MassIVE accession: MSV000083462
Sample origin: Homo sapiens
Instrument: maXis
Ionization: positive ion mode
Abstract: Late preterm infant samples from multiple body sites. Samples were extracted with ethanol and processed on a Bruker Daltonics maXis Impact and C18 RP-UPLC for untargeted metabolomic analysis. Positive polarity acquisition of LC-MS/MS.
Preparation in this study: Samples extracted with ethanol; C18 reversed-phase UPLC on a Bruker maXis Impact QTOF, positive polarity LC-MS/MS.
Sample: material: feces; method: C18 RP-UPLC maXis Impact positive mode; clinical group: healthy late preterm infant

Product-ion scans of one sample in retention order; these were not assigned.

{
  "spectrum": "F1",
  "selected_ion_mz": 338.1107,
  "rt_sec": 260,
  "msms": [[105.035,187],[120.082,191],[124.041,119],[149.059,282],[179.002,190],[180.108,107],[182.121,105],[197.013,301],[215.022,244],[234.147,117],[285.070,157],[318.242,134],[319.239,113],[335.186,596],[336.190,999],[336.256,490],[338.112,555]]
}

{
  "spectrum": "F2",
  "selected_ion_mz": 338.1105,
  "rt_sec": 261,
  "msms": [[105.036,187],[127.114,70],[135.083,76],[149.060,99],[160.993,80],[163.076,92],[173.132,67],[179.003,87],[181.135,80],[197.012,89],[215.025,139],[249.066,69],[266.178,109],[302.211,66],[318.243,110],[335.186,481],[336.188,999],[336.254,157],[338.113,389]]
}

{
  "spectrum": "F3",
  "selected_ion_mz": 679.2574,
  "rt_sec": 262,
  "msms": [[285.070,18],[299.149,12],[335.185,96],[336.195,15],[337.108,568],[337.201,13],[338.112,113],[339.111,11],[351.218,23],[363.173,11],[363.216,11],[365.139,999],[365.197,37],[366.142,218],[367.145,41],[367.221,16],[391.090,37],[462.276,11],[485.072,24],[676.394,11],[677.381,17]]
}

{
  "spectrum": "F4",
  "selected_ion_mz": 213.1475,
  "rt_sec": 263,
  "msms": [[77.041,61],[91.055,16],[93.071,17],[95.051,110],[99.044,13],[105.035,999],[106.038,107],[107.088,15],[133.100,12],[135.119,18],[149.061,345],[150.064,53],[166.123,11],[213.146,18]]
}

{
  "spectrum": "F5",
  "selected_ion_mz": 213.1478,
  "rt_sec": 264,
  "msms": [[77.041,56],[78.045,11],[81.035,11],[91.057,30],[93.073,16],[95.051,102],[95.088,11],[99.042,18],[105.035,999],[105.071,28],[106.039,96],[107.042,14],[107.088,45],[119.086,23],[120.092,10],[133.104,39],[134.106,13],[135.118,33],[149.061,462],[150.065,49],[175.149,13],[213.149,14]]
}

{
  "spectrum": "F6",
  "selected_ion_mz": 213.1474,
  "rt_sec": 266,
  "msms": [[77.040,75],[79.055,15],[81.074,12],[91.056,11],[93.070,13],[95.050,109],[95.086,17],[96.054,11],[99.046,22],[101.060,10],[105.035,999],[106.039,111],[107.086,26],[109.066,15],[119.085,14],[120.090,11],[133.101,33],[135.118,26],[145.102,11],[149.061,400],[150.064,55]]
}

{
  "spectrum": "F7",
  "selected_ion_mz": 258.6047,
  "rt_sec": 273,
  "msms": [[77.041,41],[95.051,47],[105.035,999],[106.038,79],[112.992,14],[115.008,13],[131.002,17],[133.018,29],[149.014,16],[151.028,20],[160.992,89],[163.076,329],[164.080,50],[179.003,214],[180.006,15],[183.033,14],[191.059,23],[193.017,17],[197.013,394],[198.016,36],[209.071,22],[211.029,41],[215.024,579],[216.027,51],[229.039,28],[233.035,39]]
}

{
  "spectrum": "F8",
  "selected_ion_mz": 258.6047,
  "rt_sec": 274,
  "msms": [[77.040,29],[95.050,47],[105.035,999],[106.038,118],[115.008,11],[131.003,19],[133.018,27],[149.013,18],[151.029,18],[160.993,83],[163.076,328],[164.079,52],[179.002,195],[180.007,13],[183.034,11],[191.060,17],[193.019,13],[197.013,357],[198.016,26],[201.007,10],[209.070,23],[211.030,32],[215.024,563],[216.027,49],[217.026,11],[219.017,16],[229.041,33],[233.034,35]]
}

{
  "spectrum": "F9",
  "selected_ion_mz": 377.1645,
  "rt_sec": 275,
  "msms": [[105.034,333],[106.039,29],[115.009,15],[133.020,18],[149.062,25],[151.028,18],[157.053,14],[160.992,54],[163.075,28],[166.057,21],[173.049,21],[177.069,15],[179.003,145],[180.009,19],[191.060,93],[197.013,281],[197.085,73],[198.017,28],[206.090,20],[209.071,125],[211.030,23],[215.024,507],[216.028,44],[233.035,41],[237.044,21],[238.042,13],[255.056,55],[258.103,999],[259.104,77],[260.099,28],[267.114,17],[277.074,29],[295.087,204],[296.090,17],[313.098,259],[314.102,40]]
}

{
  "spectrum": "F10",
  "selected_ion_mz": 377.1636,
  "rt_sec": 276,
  "msms": [[105.035,308],[133.017,24],[145.072,21],[149.062,27],[157.053,33],[160.992,92],[163.076,36],[166.058,43],[173.048,25],[177.067,43],[179.002,228],[180.004,15],[186.074,17],[191.060,109],[197.013,378],[197.084,136],[198.017,42],[206.090,70],[209.069,145],[215.024,619],[216.028,52],[217.027,15],[218.072,18],[233.034,51],[237.046,19],[255.055,57],[258.103,999],[259.105,57],[260.100,26],[277.077,68],[289.132,23],[295.086,273],[296.090,48],[313.097,278],[314.098,27],[319.053,34]]
}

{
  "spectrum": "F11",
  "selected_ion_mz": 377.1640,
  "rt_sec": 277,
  "msms": [[105.035,220],[131.003,15],[136.067,17],[145.071,84],[154.076,32],[157.053,32],[160.992,96],[163.076,24],[166.058,29],[173.050,39],[179.003,229],[180.006,19],[189.044,20],[191.060,94],[197.013,418],[197.084,225],[198.016,35],[206.090,122],[207.055,21],[209.070,121],[215.024,675],[216.027,52],[233.034,47],[237.045,24],[249.101,18],[255.055,50],[258.103,999],[259.105,49],[260.100,17],[277.076,99],[289.132,20],[295.087,483],[296.090,68],[313.097,295],[314.100,35],[319.051,24]]
}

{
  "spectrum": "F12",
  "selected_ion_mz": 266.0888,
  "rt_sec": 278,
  "msms": [[105.034,579],[106.038,87],[126.983,49],[130.980,47],[132.974,89],[134.991,56],[148.990,174],[150.984,999],[151.987,88],[163.076,82],[164.964,97],[166.998,64],[167.989,43],[168.996,306],[169.998,49],[182.974,61],[187.006,74],[191.017,128],[194.022,51],[194.975,140],[207.032,117],[209.027,379],[210.028,56],[212.985,501],[213.986,48],[230.994,80],[235.009,49],[253.018,374]]
}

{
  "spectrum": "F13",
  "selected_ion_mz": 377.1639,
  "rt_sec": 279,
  "msms": [[105.035,316],[133.018,18],[145.071,89],[149.061,19],[154.076,38],[157.054,27],[160.992,106],[163.075,30],[166.058,22],[173.049,36],[179.002,279],[180.007,19],[189.044,22],[191.060,114],[197.013,486],[197.084,243],[198.014,36],[206.089,137],[207.056,44],[209.069,134],[215.024,838],[216.026,60],[233.034,65],[237.045,28],[249.102,23],[255.056,71],[258.103,999],[259.106,59],[260.102,16],[277.076,104],[289.134,26],[295.087,559],[296.090,80],[313.097,336],[314.100,48],[319.051,37]]
}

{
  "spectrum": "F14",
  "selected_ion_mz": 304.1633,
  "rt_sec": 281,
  "msms": [[81.070,87],[105.035,382],[106.038,122],[149.061,72],[160.993,114],[171.035,56],[173.047,85],[179.003,347],[189.043,51],[191.056,108],[197.013,453],[198.014,53],[199.060,70],[209.072,113],[211.068,50],[213.083,59],[214.985,51],[215.023,999],[216.025,55],[217.075,60],[229.078,218],[231.091,145],[233.033,103],[243.093,117],[247.087,399],[248.093,53],[251.098,95],[253.116,83],[257.108,55],[269.108,358],[270.105,71],[271.125,127],[287.118,432],[288.120,61],[290.214,63],[295.087,91]]
}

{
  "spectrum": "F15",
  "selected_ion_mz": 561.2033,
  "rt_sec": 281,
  "msms": [[107.085,53],[143.089,72],[149.059,54],[155.108,53],[160.991,96],[163.077,69],[165.093,58],[179.003,139],[197.016,121],[198.017,44],[203.108,60],[215.024,364],[233.076,122],[251.126,47],[255.052,104],[261.110,284],[262.115,55],[295.048,44],[295.086,470],[296.091,67],[313.097,438],[314.103,100],[321.162,65],[323.082,999],[323.141,57],[323.185,62],[324.081,137],[325.199,59],[337.104,77],[341.092,567],[342.099,209],[353.227,376],[369.196,49],[387.213,84],[558.313,73],[559.323,76]]
}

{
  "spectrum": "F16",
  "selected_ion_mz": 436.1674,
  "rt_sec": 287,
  "msms": [[91.055,26],[105.034,23],[105.071,34],[107.085,22],[109.066,29],[117.070,28],[131.086,39],[133.069,21],[133.102,100],[142.078,26],[149.060,24],[157.097,35],[163.036,22],[175.113,262],[176.115,56],[197.011,26],[215.021,30],[235.133,540],[236.137,149],[243.083,58],[317.139,120],[318.142,25],[377.159,340],[378.162,58],[417.265,22],[433.237,36],[434.289,20],[436.168,999]]
}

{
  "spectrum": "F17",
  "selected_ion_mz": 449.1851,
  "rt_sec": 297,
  "msms": [[99.081,64],[104.051,181],[105.034,107],[106.068,72],[124.087,429],[125.094,59],[133.065,278],[134.060,280],[146.063,63],[150.056,346],[151.058,58],[161.083,58],[162.126,93],[163.078,98],[174.129,80],[186.033,106],[197.011,71],[204.043,572],[212.106,64],[215.026,101],[216.140,262],[217.145,123],[218.155,251],[225.114,104],[227.131,151],[260.128,57],[278.140,640],[279.143,85],[285.058,58],[285.100,63],[289.075,75],[326.107,145],[335.086,64],[447.241,85],[447.273,122],[449.184,999]]
}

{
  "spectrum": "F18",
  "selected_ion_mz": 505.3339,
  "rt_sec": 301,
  "msms": [[105.034,58],[121.063,36],[125.097,50],[144.091,44],[149.059,59],[189.117,39],[215.022,50],[233.079,331],[234.079,48],[261.111,55],[265.140,46],[267.155,55],[285.066,39],[285.095,30],[337.194,29],[345.192,32],[490.260,30],[503.254,33],[503.306,136],[505.336,999]]
}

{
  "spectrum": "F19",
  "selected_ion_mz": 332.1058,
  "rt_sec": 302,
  "msms": [[93.071,13],[105.034,257],[106.038,18],[107.088,13],[120.966,11],[139.113,14],[140.014,294],[141.015,17],[142.009,14],[149.060,999],[150.063,105],[177.028,197],[195.039,16],[197.012,13],[215.021,23],[332.106,45]]
}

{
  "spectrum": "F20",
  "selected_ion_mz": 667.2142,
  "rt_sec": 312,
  "msms": [[149.094,11],[151.075,12],[165.089,20],[205.124,22],[227.140,26],[335.210,13],[337.103,484],[338.108,93],[351.182,21],[351.227,14],[352.185,11],[353.003,13],[353.099,999],[353.232,24],[354.103,223],[354.235,10],[355.102,27],[355.215,10],[369.161,11],[369.199,12],[371.175,17],[427.105,11],[441.332,17],[455.192,17],[609.250,21],[622.035,31],[664.397,14],[665.432,18]]
}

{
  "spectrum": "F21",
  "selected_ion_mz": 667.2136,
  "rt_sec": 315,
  "msms": [[143.072,19],[147.122,10],[149.060,12],[165.091,19],[169.100,22],[227.142,44],[245.151,12],[283.150,13],[287.163,28],[299.143,24],[309.144,14],[335.182,36],[335.218,68],[337.036,15],[337.104,999],[338.107,192],[339.109,32],[347.178,18],[351.186,13],[353.099,843],[353.157,13],[354.055,16],[354.102,152],[355.110,28],[367.115,10],[429.189,17],[441.334,12],[489.207,39],[549.229,75],[550.238,18],[609.253,161],[610.252,43],[622.031,24],[665.381,13]]
}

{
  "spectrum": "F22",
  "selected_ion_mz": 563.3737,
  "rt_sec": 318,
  "msms": [[149.057,7],[159.117,6],[163.072,6],[189.114,6],[201.125,8],[217.145,5],[227.124,15],[233.080,7],[245.135,5],[247.091,7],[249.148,6],[251.122,7],[261.109,19],[335.177,5],[337.105,9],[341.088,6],[351.183,9],[353.097,14],[353.195,6],[363.220,5],[369.196,8],[415.229,6],[447.269,12],[560.325,6],[561.340,45],[563.375,999]]
}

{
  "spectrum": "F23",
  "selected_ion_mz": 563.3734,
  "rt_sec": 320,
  "msms": [[83.089,11],[105.035,10],[125.096,11],[133.100,10],[149.059,13],[171.105,12],[201.126,20],[215.023,12],[227.129,25],[245.138,14],[251.124,11],[261.109,26],[279.154,13],[293.169,9],[295.082,12],[313.098,12],[317.171,10],[321.172,10],[323.077,15],[327.083,11],[333.167,10],[337.103,19],[337.196,13],[351.180,14],[353.161,12],[371.211,18],[387.209,9],[389.221,11],[397.223,11],[421.249,10],[447.272,27],[560.336,13],[561.338,80],[563.374,999]]
}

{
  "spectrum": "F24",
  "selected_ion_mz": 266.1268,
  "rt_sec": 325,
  "msms": [[89.024,113],[99.006,56],[108.960,65],[110.974,157],[114.007,203],[126.007,160],[126.970,172],[128.985,278],[131.038,153],[140.005,235],[144.980,265],[146.996,162],[149.048,283],[162.991,173],[165.007,117],[165.042,64],[167.058,230],[172.975,124],[179.059,92],[181.001,78],[183.033,134],[189.039,64],[190.985,300],[201.042,387],[203.060,62],[205.037,73],[207.053,87],[208.997,244],[219.053,999],[220.058,80],[221.069,124],[223.051,102],[225.064,140],[227.006,94],[237.063,994],[247.048,128]]
}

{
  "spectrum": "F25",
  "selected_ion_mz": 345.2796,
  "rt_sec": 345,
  "msms": [[85.029,420],[95.051,27],[105.033,999],[106.036,112],[109.100,48],[133.027,67],[144.100,41],[147.117,42],[149.059,107],[163.074,938],[163.111,39],[164.078,107],[165.090,31],[183.177,45],[203.102,27],[215.019,36],[285.203,96],[345.281,42]]
}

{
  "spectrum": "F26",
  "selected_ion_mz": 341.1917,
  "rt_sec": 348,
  "msms": [[85.028,55],[93.070,30],[105.033,979],[106.037,47],[107.085,35],[109.101,38],[119.085,38],[133.099,40],[135.118,35],[137.093,33],[149.057,40],[150.990,41],[163.028,30],[163.074,999],[164.078,69],[197.006,37],[215.022,56],[285.112,29],[341.189,107]]
}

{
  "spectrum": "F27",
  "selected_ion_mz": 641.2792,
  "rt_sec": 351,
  "msms": [[133.084,49],[149.059,117],[151.073,107],[165.090,46],[177.092,46],[199.145,50],[205.122,67],[227.125,453],[228.126,56],[245.067,145],[263.078,296],[277.142,46],[295.224,92],[299.136,54],[301.091,66],[325.168,59],[335.218,114],[337.101,257],[337.230,66],[397.152,105],[415.161,124],[415.212,45],[453.125,62],[453.178,790],[454.180,159],[455.188,71],[471.188,499],[472.189,162],[638.335,49],[638.368,73],[639.341,113],[641.279,999]]
}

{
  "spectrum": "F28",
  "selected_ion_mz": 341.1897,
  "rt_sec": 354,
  "msms": [[85.028,25],[105.033,999],[106.035,59],[109.099,30],[149.057,33],[163.074,921],[164.079,63],[197.013,28],[215.021,42],[269.132,52],[285.124,45],[339.105,25],[339.171,32],[341.190,697]]
}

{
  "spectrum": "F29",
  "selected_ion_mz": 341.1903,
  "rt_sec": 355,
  "msms": [[81.071,28],[95.050,49],[95.089,28],[97.100,28],[105.033,999],[106.036,42],[107.084,35],[137.094,26],[149.059,51],[161.057,34],[163.074,868],[164.077,67],[215.015,27],[269.135,67],[285.129,173],[339.107,50],[339.247,24],[341.190,867]]
}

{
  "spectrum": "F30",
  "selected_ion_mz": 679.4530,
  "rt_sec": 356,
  "msms": [[149.059,10],[163.074,25],[165.087,12],[184.070,6],[227.126,9],[271.066,6],[333.147,6],[335.216,50],[336.219,9],[337.101,271],[338.104,60],[339.116,10],[341.190,31],[349.140,12],[351.161,9],[363.117,147],[364.119,26],[365.027,6],[365.132,586],[365.227,10],[366.136,169],[367.145,19],[367.203,11],[367.245,9],[369.190,11],[381.129,19],[385.162,11],[387.169,6],[483.339,6],[501.345,43],[502.354,16],[677.270,6],[677.320,11],[677.373,20],[677.439,23],[679.454,999]]
}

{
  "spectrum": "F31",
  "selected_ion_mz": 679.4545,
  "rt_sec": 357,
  "msms": [[118.086,5],[125.096,6],[133.086,6],[163.073,16],[184.072,13],[227.133,5],[243.094,9],[321.107,6],[334.211,6],[335.216,18],[337.102,153],[338.105,54],[339.105,6],[341.189,14],[363.118,81],[364.122,20],[365.133,373],[365.227,7],[366.136,101],[367.145,14],[367.208,19],[368.211,9],[381.130,6],[501.351,70],[502.353,11],[617.323,5],[676.406,7],[677.388,20],[677.432,25],[679.454,999]]
}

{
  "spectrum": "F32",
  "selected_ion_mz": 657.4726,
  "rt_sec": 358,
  "msms": [[95.087,58],[99.080,58],[117.090,366],[118.084,60],[141.017,62],[149.098,59],[151.074,53],[165.090,999],[166.091,72],[175.129,125],[189.108,60],[190.948,59],[203.107,72],[205.119,213],[227.127,82],[231.138,105],[233.174,93],[287.130,55],[289.215,53],[311.121,57],[338.106,59],[341.125,157],[341.191,279],[342.132,85],[342.193,60],[343.126,85],[351.179,93],[369.194,201],[371.208,81],[373.176,61],[387.204,70],[425.338,274],[426.341,66],[443.348,286],[444.354,112],[619.227,82]]
}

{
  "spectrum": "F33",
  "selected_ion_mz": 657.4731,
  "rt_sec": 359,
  "msms": [[99.079,94],[117.090,223],[125.094,106],[149.059,117],[165.090,642],[166.093,67],[171.100,69],[175.131,109],[189.110,170],[205.122,79],[227.125,418],[231.138,69],[337.102,498],[338.104,932],[339.108,999],[340.109,409],[341.118,154],[341.188,322],[347.181,66],[369.187,90],[389.084,71],[397.218,221],[398.221,73],[415.230,139],[425.336,217],[443.347,250],[444.350,82],[451.228,124],[469.043,356],[469.236,278],[470.050,75],[470.245,106],[619.221,776],[620.220,250],[637.233,163],[639.329,77]]
}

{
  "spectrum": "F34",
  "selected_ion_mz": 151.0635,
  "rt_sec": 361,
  "msms": [[77.039,257],[78.043,28],[95.049,338],[96.052,36],[105.035,999],[106.038,161],[149.058,174]]
}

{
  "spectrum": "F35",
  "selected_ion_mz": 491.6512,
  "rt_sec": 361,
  "msms": [[105.033,399],[106.036,32],[149.058,590],[150.062,66],[160.990,13],[179.000,38],[197.011,65],[215.020,111],[249.041,11],[267.052,60],[273.075,28],[285.061,87],[286.065,12],[334.093,999],[335.096,123],[336.091,24],[345.061,31],[371.077,115],[372.079,26],[389.087,97],[390.090,20],[475.102,278],[476.106,81],[477.107,16]]
}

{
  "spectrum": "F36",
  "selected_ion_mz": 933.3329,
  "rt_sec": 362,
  "msms": [[451.034,13],[469.043,84],[470.046,17],[619.219,999],[620.223,352],[621.221,110],[622.222,21],[623.215,14],[637.229,114],[638.233,42],[639.231,13],[660.245,12]]
}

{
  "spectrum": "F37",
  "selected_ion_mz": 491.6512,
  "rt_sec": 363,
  "msms": [[105.033,434],[106.037,35],[149.058,652],[150.062,70],[160.990,14],[179.000,35],[197.010,79],[215.020,126],[216.023,10],[249.040,16],[267.051,65],[273.074,23],[285.061,93],[286.065,13],[334.093,999],[335.096,126],[336.090,21],[345.061,34],[371.076,128],[372.079,27],[389.087,100],[390.090,21],[475.102,302],[476.105,79],[477.106,18]]
}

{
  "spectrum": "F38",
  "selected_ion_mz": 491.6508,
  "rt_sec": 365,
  "msms": [[105.033,388],[106.036,33],[149.058,594],[150.062,60],[160.989,13],[179.000,36],[197.010,64],[215.020,113],[249.040,14],[267.051,55],[273.074,22],[285.061,90],[286.066,12],[334.093,999],[335.096,111],[336.090,23],[345.061,32],[371.076,120],[372.080,28],[389.087,95],[390.090,19],[475.102,283],[476.106,75],[477.107,16]]
}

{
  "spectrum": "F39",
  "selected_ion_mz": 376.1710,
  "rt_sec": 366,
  "msms": [[105.033,215],[106.037,13],[149.058,999],[150.061,103]]
}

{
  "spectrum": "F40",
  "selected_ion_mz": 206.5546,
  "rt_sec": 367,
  "msms": [[56.970,63],[77.040,195],[95.050,221],[105.034,861],[106.036,116],[117.001,48],[150.981,193],[160.989,183],[168.993,65],[178.999,440],[197.009,999],[201.006,53]]
}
